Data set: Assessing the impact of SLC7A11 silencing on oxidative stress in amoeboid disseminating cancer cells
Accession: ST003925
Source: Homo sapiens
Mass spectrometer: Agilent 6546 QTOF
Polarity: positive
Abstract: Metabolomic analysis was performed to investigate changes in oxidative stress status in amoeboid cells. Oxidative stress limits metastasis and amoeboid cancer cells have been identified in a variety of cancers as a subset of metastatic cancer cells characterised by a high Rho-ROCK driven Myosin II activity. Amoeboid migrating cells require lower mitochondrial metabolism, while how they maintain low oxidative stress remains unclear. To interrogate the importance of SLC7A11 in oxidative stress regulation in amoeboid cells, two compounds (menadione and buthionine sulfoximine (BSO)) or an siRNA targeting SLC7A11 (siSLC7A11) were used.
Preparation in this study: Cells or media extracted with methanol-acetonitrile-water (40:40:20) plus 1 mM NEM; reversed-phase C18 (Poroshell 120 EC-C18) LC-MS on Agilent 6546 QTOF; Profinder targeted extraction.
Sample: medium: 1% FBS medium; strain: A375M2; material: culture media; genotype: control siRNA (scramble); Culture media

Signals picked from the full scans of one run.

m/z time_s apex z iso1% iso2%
508.013 355 3.5e4 - - -
492.045 355 1.8e4 - - -
475.052 355 1.4e4 1 19 -
668.010 355 9.1e3 - - -
108.043 355 7.9e3 - - -
414.206 355 6.4e3 - - -
430.183 356 1.7e4 1 22 -
249.083 356 1.4e4 - - -
461.092 356 1.3e4 1 22 -
582.187 356 9.2e3 - - -
115.075 356 8.8e3 - - -
228.104 356 8.1e3 - - -
139.086 356 7.8e3 - - -
785.144 356 7.6e3 - - -
440.859 356 6.9e3 - - -
497.034 356 6.6e3 - - -
314.205 357 4.0e4 1 24 -
705.957 357 1.0e4 - - -
801.109 357 6.4e3 1 41 -
683.975 358 1.4e4 1 20 -
514.028 358 1.3e4 - - -
418.876 358 1.0e4 - - -
494.026 358 7.7e3 - - -
763.161 358 7.1e3 1 37 -
581.184 359 2.8e4 - - -
779.126 359 1.0e4 - - -
609.182 359 7.1e3 - - -
795.092 359 6.2e3 1 40 -
587.200 360 1.9e4 1 32 10
603.166 360 1.2e4 - - -
124.036 360 8.8e3 - - -
317.089 361 1.2e4 - - -
487.035 361 1.1e4 - - -
470.068 361 6.6e3 - - -
310.075 362 4.8e4 1 16 11
529.995 362 1.3e4 - - -
727.938 362 7.0e3 - - -
308.064 362 6.2e3 - - -
198.095 363 1.8e4 - - -
425.186 363 8.7e3 1 34 -
